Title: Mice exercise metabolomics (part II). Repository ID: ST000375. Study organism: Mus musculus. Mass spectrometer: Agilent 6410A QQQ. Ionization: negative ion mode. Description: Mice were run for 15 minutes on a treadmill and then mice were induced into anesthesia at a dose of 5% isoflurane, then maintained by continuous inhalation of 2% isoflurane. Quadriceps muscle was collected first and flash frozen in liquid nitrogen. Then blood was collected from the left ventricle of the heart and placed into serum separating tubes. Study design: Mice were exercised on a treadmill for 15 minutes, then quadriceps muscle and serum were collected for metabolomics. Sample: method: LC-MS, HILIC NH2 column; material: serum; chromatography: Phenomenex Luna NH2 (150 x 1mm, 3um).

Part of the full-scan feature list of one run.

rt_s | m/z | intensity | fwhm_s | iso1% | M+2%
561 | 329.098 | 9.8e2 | 5 | - | -
562 | 199.174 | 9.9e2 | 10 | - | -
563 | 115.078 | 1.5e3 | 41 | - | -
563 | 336.900 | 1.1e3 | 55 | - | -
563 | 233.925 | 1.1e3 | 41 | - | -
563 | 314.906 | 1.0e3 | 15 | - | -
563 | 250.985 | 9.9e2 | 16 | - | -
564 | 199.806 | 1.6e3 | 54 | - | -
564 | 250.042 | 1.4e3 | 56 | - | -
564 | 129.093 | 1.1e3 | 76 | - | -
564 | 313.906 | 7.4e2 | 12 | - | -
565 | 288.066 | 1.3e3 | 10 | - | -
565 | 277.054 | 1.0e3 | 65 | - | -
565 | 164.838 | 7.7e2 | 64 | - | -
566 | 487.293 | 1.2e3 | 22 | - | -
566 | 271.157 | 1.0e3 | 49 | - | -
567 | 276.052 | 1.5e3 | 56 | - | -
567 | 159.846 | 1.2e3 | 116 | - | -
567 | 257.926 | 1.1e3 | 36 | - | -
567 | 314.908 | 1.1e3 | 84 | - | -
567 | 317.096 | 7.7e2 | 16 | - | -
567 | 494.967 | 7.5e2 | 15 | - | -
568 | 365.032 | 1.4e3 | 20 | - | -
568 | 356.996 | 1.1e3 | 29 | - | -
568 | 195.034 | 1.1e3 | 10 | - | -
568 | 251.035 | 7.9e2 | 18 | - | -
569 | 330.973 | 1.1e3 | 36 | - | -
569 | 180.993 | 1.0e3 | 10 | - | -
569 | 225.083 | 9.5e2 | 15 | - | -
570 | 705.992 | 9.2e2 | 104 | - | -
570 | 194.988 | 8.3e2 | 37 | - | -
572 | 261.131 | 9.7e2 | 23 | - | -
572 | 251.038 | 8.2e2 | 28 | - | -
573 | 136.893 | 1.2e3 | 46 | - | -
574 | 211.933 | 7.5e2 | 57 | - | -
575 | 284.271 | 7.8e2 | 14 | - | -
575 | 470.252 | 7.7e2 | 34 | - | -
576 | 195.033 | 1.2e3 | 9 | - | -
577 | 280.984 | 1.4e3 | 43 | - | -
577 | 326.031 | 1.2e3 | 18 | - | -
578 | 256.238 | 1.6e3 | 100 | - | -
578 | 389.126 | 8.9e2 | 16 | - | -
578 | 727.995 | 7.4e2 | 50 | - | -
579 | 180.991 | 1.2e3 | 75 | - | -
579 | 161.843 | 1.0e3 | 61 | - | -
581 | 235.182 | 1.0e3 | 60 | - | -
582 | 171.140 | 2.1e3 | 89 | - | -
582 | 159.847 | 8.5e2 | 14 | - | -
583 | 115.078 | 1.6e3 | 174 | - | -
583 | 230.988 | 1.3e3 | 28 | - | -
583 | 233.927 | 1.1e3 | 17 | - | -
583 | 334.149 | 8.4e2 | 29 | - | -
583 | 225.078 | 7.8e2 | 6 | - | -
583 | 806.984 | 7.8e2 | 7 | - | -
584 | 177.038 | 1.2e3 | 12 | - | -
584 | 199.169 | 1.1e3 | 8 | - | -
584 | 257.925 | 7.9e2 | 34 | - | -
586 | 234.926 | 1.1e3 | 15 | - | -
586 | 209.069 | 1.0e3 | 24 | - | -
587 | 330.924 | 1.6e3 | 4 | 30 | -
587 | 199.171 | 1.1e3 | 20 | - | -
587 | 372.137 | 8.0e2 | 33 | - | -
587 | 168.837 | 7.8e2 | 26 | - | -
587 | 649.076 | 7.7e2 | 12 | - | -
588 | 327.020 | 1.3e3 | 38 | - | -
588 | 250.982 | 1.2e3 | 35 | - | -
588 | 177.043 | 1.1e3 | 22 | - | -
588 | 304.065 | 8.3e2 | 25 | - | -
588 | 275.109 | 7.4e2 | 10 | - | -
589 | 417.074 | 1.7e3 | 77 | - | -
590 | 258.920 | 2.2e3 | 5 | - | -
590 | 177.040 | 1.2e3 | 9 | - | -
590 | 173.959 | 8.4e2 | 41 | - | -
591 | 271.088 | 1.4e3 | 45 | - | -
591 | 132.869 | 8.9e2 | 33 | - | -
593 | 286.101 | 8.7e2 | 15 | - | -
594 | 209.936 | 1.6e3 | 95 | - | -
594 | 389.121 | 8.1e2 | 5 | - | -
595 | 176.047 | 2.1e3 | 13 | - | -
595 | 234.925 | 1.2e3 | 34 | - | -
595 | 284.268 | 9.7e2 | 42 | - | -
596 | 330.083 | 1.4e3 | 25 | - | -
596 | 326.027 | 1.3e3 | 96 | - | -
596 | 195.035 | 1.1e3 | 24 | - | -
597 | 327.020 | 1.5e3 | 42 | - | -
597 | 262.065 | 8.4e2 | 13 | - | -
598 | 232.997 | 8.1e2 | 9 | - | -
600 | 288.070 | 1.1e3 | 49 | - | -
600 | 235.182 | 9.3e2 | 31 | - | -
600 | 132.869 | 9.2e2 | 47 | - | -
600 | 431.180 | 8.4e2 | 14 | - | -
600 | 389.127 | 7.5e2 | 9 | - | -
602 | 330.921 | 1.5e3 | 36 | - | -
602 | 227.204 | 1.4e3 | 69 | - | -
602 | 136.937 | 1.1e3 | 84 | - | -
603 | 225.082 | 9.0e2 | 23 | - | -
604 | 211.066 | 9.8e2 | 60 | - | -
604 | 334.147 | 8.3e2 | 17 | - | -
604 | 271.156 | 7.8e2 | 30 | - | -
605 | 121.030 | 8.4e2 | 12 | - | -
